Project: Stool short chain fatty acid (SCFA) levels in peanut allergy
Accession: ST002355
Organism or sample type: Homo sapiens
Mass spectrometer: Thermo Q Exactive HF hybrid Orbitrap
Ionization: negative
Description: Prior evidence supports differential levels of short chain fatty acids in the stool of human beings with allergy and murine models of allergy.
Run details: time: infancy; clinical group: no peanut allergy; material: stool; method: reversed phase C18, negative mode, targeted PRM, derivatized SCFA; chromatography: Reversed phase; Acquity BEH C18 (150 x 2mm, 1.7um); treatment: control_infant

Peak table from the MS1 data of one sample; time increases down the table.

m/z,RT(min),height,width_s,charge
471.242,9.76,1.2e4,3,-
171.831,9.76,1.0e4,7,-
235.861,9.76,9.4e3,10,-
225.915,9.76,6.0e3,11,-
172.982,9.76,5.8e3,3,-
254.906,9.76,5.3e3,6,-
367.907,9.76,5.1e3,7,-
385.939,9.77,6.2e3,2,-
242.176,9.77,5.7e3,9,-
297.117,9.77,5.5e3,4,-
431.229,9.77,7.1e3,3,-
259.816,9.77,6.7e3,2,-
156.066,9.77,5.2e3,3,-
300.152,9.77,2.3e4,31,-
423.099,9.77,1.3e4,13,-
495.099,9.77,1.1e4,20,-
427.111,9.78,2.7e4,34,-
379.120,9.78,7.3e3,6,-
468.897,9.78,6.8e3,6,-
305.918,9.78,6.7e3,15,-
207.051,9.78,5.9e3,3,-
152.034,9.78,5.4e3,3,-
397.078,9.78,1.3e4,24,-
325.287,9.78,1.1e4,2,-
192.041,9.79,1.9e4,4,-
339.909,9.79,7.4e3,9,-
425.126,9.79,5.5e3,2,-
357.109,9.79,1.6e4,24,-
181.086,9.79,1.2e4,9,-
437.071,9.79,7.4e3,26,-
284.925,9.79,5.7e3,10,-
174.914,9.80,1.2e4,7,-
488.081,9.80,1.2e4,22,-
227.129,9.80,1.2e4,6,-
227.038,9.80,6.7e3,17,-
369.174,9.80,6.0e3,4,-
425.096,9.80,5.1e3,2,-
154.014,9.80,5.6e3,4,-
426.142,9.81,6.6e3,2,-
443.132,9.81,6.0e3,2,-
282.950,9.81,5.8e3,11,-
416.114,9.81,5.5e3,2,-
179.892,9.81,5.2e3,3,-
356.115,9.81,8.7e3,15,-
216.853,9.81,5.9e3,11,-
428.114,9.81,5.6e3,11,-
285.048,9.82,1.8e4,3,-
325.291,9.82,9.8e3,3,-
235.992,9.82,7.6e3,3,-
171.019,9.82,5.9e3,2,-
285.171,9.82,5.8e3,6,-
204.956,9.82,5.5e3,9,-
258.029,9.82,7.0e3,2,-
174.998,9.83,7.0e3,1,-
363.869,9.83,5.7e3,6,-
325.080,9.84,1.2e4,10,-
174.914,9.84,1.2e4,3,-
443.257,9.84,9.1e3,2,-
180.929,9.84,7.0e3,10,-
185.042,9.84,6.8e3,62,-
381.115,9.84,6.0e3,13,-
152.034,9.84,5.3e3,2,-
475.268,9.84,2.2e4,2,1
481.317,9.84,7.4e3,2,-
491.087,9.84,5.4e3,5,-
222.886,9.85,7.5e3,32,-
172.829,9.85,6.7e3,3,-
215.092,9.85,5.5e3,6,-
438.874,9.85,6.7e3,52,-
444.891,9.85,6.4e3,5,-
445.084,9.85,6.0e3,12,-
242.875,9.85,7.5e3,10,-
342.873,9.85,6.1e3,2,-
187.873,9.85,5.7e3,20,-
383.208,9.85,5.6e3,5,-
290.874,9.86,7.2e3,7,-
219.862,9.86,5.1e3,4,-
425.126,9.86,5.1e3,2,-
234.976,9.86,9.5e3,2,-
235.990,9.86,8.5e3,6,-
209.935,9.86,8.4e3,69,-
427.859,9.86,7.8e3,74,-
358.178,9.86,7.4e3,15,-
207.957,9.86,7.4e3,3,-
463.139,9.86,5.7e3,7,-
325.289,9.87,1.2e4,6,-
341.161,9.87,5.9e3,8,-
297.244,9.87,1.8e4,5,-
174.980,9.87,6.7e3,2,-
160.915,9.87,6.0e3,17,-
430.928,9.87,5.9e3,14,-
209.954,9.87,5.5e3,2,-
216.853,9.88,5.1e3,5,-
235.863,9.88,6.4e3,2,-
268.869,9.88,5.2e3,13,-
439.141,9.88,9.4e3,8,-
317.892,9.89,6.4e3,38,-
396.154,9.89,5.6e3,4,-
329.159,9.89,1.3e4,7,-
213.022,9.89,7.1e3,47,-
174.996,9.90,1.2e4,5,-
294.885,9.90,7.8e3,6,-
181.016,9.90,7.3e3,13,-
313.175,9.90,6.7e3,14,-
415.011,9.90,5.9e3,2,-
372.014,9.90,5.9e3,2,-
468.897,9.90,5.8e3,3,-
259.014,9.90,5.2e3,2,-
249.905,9.90,5.8e3,7,-
271.086,9.91,2.1e4,3,-
482.999,9.91,7.0e3,3,-
279.180,9.91,5.7e3,2,-
356.924,9.91,5.1e3,3,-
181.937,9.91,5.1e3,7,-
316.094,9.91,7.6e3,3,-
345.902,9.91,5.2e3,12,-
339.127,9.91,5.2e3,3,-
384.082,9.92,9.4e3,3,-
388.025,9.92,7.4e3,2,-
243.956,9.92,7.3e3,10,-
163.940,9.92,6.3e3,1,-
369.906,9.92,6.2e3,25,-
324.943,9.92,6.2e3,23,-
288.953,9.92,6.0e3,4,-
169.050,9.92,5.3e3,7,-
356.198,9.92,1.4e4,17,-
168.948,9.92,5.7e3,11,-
432.865,9.92,5.3e3,2,-
399.920,9.93,8.2e3,67,-
269.140,9.93,6.3e3,7,-
210.937,9.93,5.4e3,8,-
156.066,9.93,6.3e3,7,-
381.115,9.93,5.6e3,2,-
297.062,9.94,1.8e4,9,-
325.080,9.94,1.2e4,9,-
180.929,9.94,7.3e3,15,-
275.906,9.94,6.1e3,11,-
190.947,9.94,1.2e4,6,-
385.133,9.94,1.1e4,4,-
237.897,9.94,5.3e3,8,-
431.229,9.95,7.0e3,2,-
385.169,9.95,9.9e3,11,-
423.183,9.95,8.6e3,19,-
273.171,9.95,7.1e3,3,-
179.034,9.95,7.0e3,3,-
229.901,9.95,5.1e3,13,-
379.176,9.96,9.9e3,5,-
379.120,9.96,6.8e3,7,-
335.187,9.96,5.6e3,3,-
288.901,9.96,5.2e3,2,-
398.887,9.96,5.2e3,6,-
381.192,9.96,1.1e4,4,-
403.879,9.96,6.6e3,14,-
225.915,9.96,6.2e3,4,-
171.831,9.97,1.0e4,2,-
210.983,9.97,6.2e3,4,-
162.838,9.97,5.7e3,3,-
458.862,9.97,5.6e3,4,-
488.118,9.97,5.8e3,4,-
297.243,9.98,1.5e4,3,-
325.289,9.98,1.1e4,4,-
169.050,9.98,5.7e3,6,-
463.896,9.98,5.7e3,5,-
284.925,9.98,6.2e3,43,-
373.150,9.98,6.2e3,6,-
227.038,9.99,6.0e3,16,-
214.107,9.99,6.2e3,4,-
437.849,9.99,5.2e3,3,-
336.176,9.99,5.1e3,2,-
229.937,10.00,5.8e3,10,-
387.115,10.00,5.5e3,5,-
257.176,10.00,5.5e3,6,-
331.080,10.00,9.5e3,3,-
235.861,10.00,8.6e3,12,-
287.906,10.00,6.4e3,5,-
218.934,10.00,5.8e3,10,-
174.914,10.01,1.2e4,10,-
171.831,10.01,9.4e3,4,-
190.014,10.01,9.4e3,6,-
325.112,10.01,6.6e3,3,-
234.158,10.01,6.3e3,7,-
251.126,10.02,2.6e4,3,-
345.156,10.02,2.0e4,4,-
174.998,10.03,9.7e3,3,-
397.163,10.03,8.1e3,3,-
235.992,10.03,7.0e3,2,-
444.891,10.03,6.3e3,1,-
379.922,10.03,5.6e3,12,-
203.056,10.03,5.6e3,2,-
243.124,10.03,5.1e3,10,-
356.924,10.03,6.7e3,27,-
172.829,10.03,5.4e3,12,-
187.061,10.03,5.4e3,3,-
163.940,10.03,5.3e3,9,-
375.181,10.03,1.4e4,4,-
319.114,10.03,6.4e3,4,-
339.909,10.04,6.4e3,8,-
171.831,10.04,1.0e4,2,-
168.835,10.04,8.8e3,8,-
156.894,10.05,5.8e3,5,-
